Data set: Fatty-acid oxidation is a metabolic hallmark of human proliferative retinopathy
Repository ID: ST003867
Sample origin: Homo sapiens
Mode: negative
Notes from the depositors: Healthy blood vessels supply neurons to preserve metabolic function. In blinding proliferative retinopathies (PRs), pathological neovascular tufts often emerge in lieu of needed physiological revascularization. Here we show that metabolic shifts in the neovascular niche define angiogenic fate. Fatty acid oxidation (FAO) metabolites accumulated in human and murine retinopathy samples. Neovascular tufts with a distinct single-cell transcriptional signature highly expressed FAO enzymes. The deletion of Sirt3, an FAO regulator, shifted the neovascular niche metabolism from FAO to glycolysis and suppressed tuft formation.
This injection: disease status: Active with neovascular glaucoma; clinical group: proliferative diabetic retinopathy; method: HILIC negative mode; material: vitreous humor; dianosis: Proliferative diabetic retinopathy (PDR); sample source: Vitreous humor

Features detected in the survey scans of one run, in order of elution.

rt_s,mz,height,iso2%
253,143.032,2.1e5,-
253,418.226,1.8e5,-
253,474.252,1.6e5,-
253,156.965,1.4e5,-
253,141.012,1.6e6,-
253,461.268,1.0e6,41
253,517.294,4.7e5,50
253,475.284,4.5e5,33
253,142.023,3.4e5,-
253,309.218,2.4e5,-
253,140.965,2.1e5,-
253,489.263,1.6e5,-
253,671.335,1.6e5,-
253,325.213,1.4e5,-
253,458.257,1.3e5,-
253,446.239,1.2e5,-
254,141.070,2.3e5,-
254,486.252,1.5e5,-
254,86.000,1.5e5,-
254,460.237,1.4e5,-
254,727.363,1.5e5,-
254,533.309,1.2e5,-
255,633.038,3.4e5,-
255,215.074,2.9e5,-
255,235.017,1.3e5,-
255,277.028,5.0e5,-
255,307.028,2.5e5,-
255,389.031,1.8e5,-
255,441.034,1.6e5,-
256,141.071,2.5e5,-
256,661.376,2.0e5,-
256,346.019,2.0e5,-
256,291.007,7.3e5,-
256,331.000,1.7e5,-
256,137.036,1.5e5,-
256,121.030,1.5e5,-
256,552.035,1.5e5,-
256,235.112,3.2e5,-
256,141.029,2.8e5,-
256,673.377,1.8e5,-
257,306.027,1.1e6,-
257,494.302,9.5e5,-
257,509.022,3.5e5,-
257,224.023,8.9e5,-
257,508.317,3.3e5,-
257,195.025,2.5e5,-
257,263.012,1.4e6,-
257,373.011,4.2e5,-
257,568.387,2.1e5,-
257,506.302,2.0e5,-
257,278.076,2.0e5,-
257,591.026,1.7e5,-
257,445.297,1.5e5,-
257,205.160,1.3e5,-
258,141.028,2.8e5,-
258,175.051,2.1e5,-
258,649.376,1.4e5,-
258,105.019,1.3e6,-
258,551.032,7.9e5,-
258,209.004,5.9e5,-
258,149.046,5.3e5,-
258,122.022,3.1e5,-
258,527.323,2.5e5,-
258,453.287,2.0e5,-
258,211.059,1.5e5,-
258,506.349,1.2e5,-
258,345.016,1.6e6,-
258,427.019,9.7e5,-
258,364.239,8.2e5,-
258,132.030,2.5e5,-
258,492.333,1.7e5,-
258,195.058,1.3e5,-
258,425.292,8.8e5,-
258,464.309,1.5e5,-
258,593.332,1.3e5,-
259,486.316,4.2e5,-
259,492.990,1.6e5,-
259,448.260,1.5e5,-
259,499.328,5.5e5,-
259,635.360,3.6e5,-
259,442.271,2.9e5,-
259,551.359,2.9e5,-
259,455.014,2.5e5,-
259,538.346,2.4e5,-
259,574.994,1.6e5,-
259,304.170,1.5e5,-
259,248.997,1.4e5,-
259,537.016,1.3e5,-
259,410.988,2.1e5,-
259,567.355,1.7e5,-
259,201.038,1.6e5,-
259,709.354,1.3e5,-
259,249.976,1.3e5,-
259,531.294,1.3e5,-
259,438.276,1.3e5,-
259,112.986,1.6e5,-
259,495.333,1.6e5,-
260,255.233,3.8e5,-
260,439.307,2.6e5,-
260,515.299,1.9e5,-
260,175.037,1.6e5,-
260,117.019,1.5e5,-
260,130.944,1.2e5,-
260,449.292,1.1e6,-
260,119.017,8.8e5,-
260,463.307,6.6e5,-
260,617.349,3.4e5,-
260,482.302,3.2e5,-
260,535.328,2.2e5,-
260,447.276,1.8e5,-
260,283.029,1.7e5,-
260,619.347,1.5e5,-
260,349.257,1.3e5,-
260,212.085,3.6e5,-
260,119.035,3.5e5,-
260,119.995,2.9e5,-
260,507.295,2.3e5,-
260,500.331,1.8e5,-
260,289.073,1.8e5,-
260,270.101,1.4e5,-
260,413.003,1.3e5,-
260,83.011,1.3e5,-
260,257.046,8.2e5,-
260,365.223,6.5e5,-
260,435.276,5.1e5,-
260,187.023,4.3e5,-
260,481.318,4.2e5,-
260,526.346,4.0e5,-
260,359.031,2.5e5,-
260,381.010,2.4e5,-
260,303.005,2.0e5,-
260,727.364,1.7e5,-
261,299.117,5.2e5,-
261,212.064,3.5e5,-
261,510.296,2.1e5,-
261,448.260,2.1e5,-
261,143.991,2.0e5,-
261,391.238,2.0e5,-
261,385.008,1.9e5,-
261,477.323,1.5e5,-
261,212.083,3.3e5,-
261,691.388,2.8e5,-
261,636.362,1.3e5,-
261,139.979,1.3e5,-
261,408.265,1.3e5,-
262,383.234,2.4e5,-
262,175.035,2.3e5,-
262,463.013,1.6e5,-
262,83.036,1.5e5,-
262,643.365,1.4e5,-
262,493.289,1.2e5,-
262,525.343,1.4e6,-
262,191.056,6.4e5,-
262,581.371,2.9e5,-
262,568.387,1.9e5,-
262,391.257,1.5e5,-
262,365.241,1.3e5,-
262,414.254,3.3e5,-
262,71.014,1.6e5,-
262,264.016,1.6e5,-
262,347.212,1.6e5,-
262,163.025,1.0e6,-
262,174.041,8.7e5,-
262,130.087,2.5e5,-
262,382.249,1.9e5,-
262,117.056,1.2e5,-
263,114.020,1.3e5,-
263,147.030,1.7e5,-
263,212.090,1.4e5,-
263,103.004,6.5e5,-
263,431.281,2.6e5,-
263,85.029,2.1e5,-
264,468.286,8.9e5,-
264,537.343,7.5e5,-
264,492.286,3.6e5,-
264,450.294,3.0e5,-
264,553.338,2.0e5,-
264,130.023,1.2e5,-
264,179.056,6.8e5,-
264,317.021,1.4e5,-
264,479.302,1.3e5,-
265,321.197,1.6e5,-
265,507.295,1.4e5,-
265,135.024,3.3e5,-
265,212.066,3.0e5,-
265,121.030,1.7e5,-
265,75.009,8.5e5,-
266,71.014,1.8e5,-
266,299.036,4.0e5,-
266,203.018,5.4e5,-
267,141.012,1.6e6,-
267,75.009,1.3e6,-
267,131.083,1.0e6,-
267,293.049,5.3e5,-
267,212.085,3.8e5,-
267,381.039,2.6e5,-
267,239.015,2.0e5,-
267,147.410,1.8e5,-
267,157.012,1.5e6,-
267,73.029,1.5e5,-
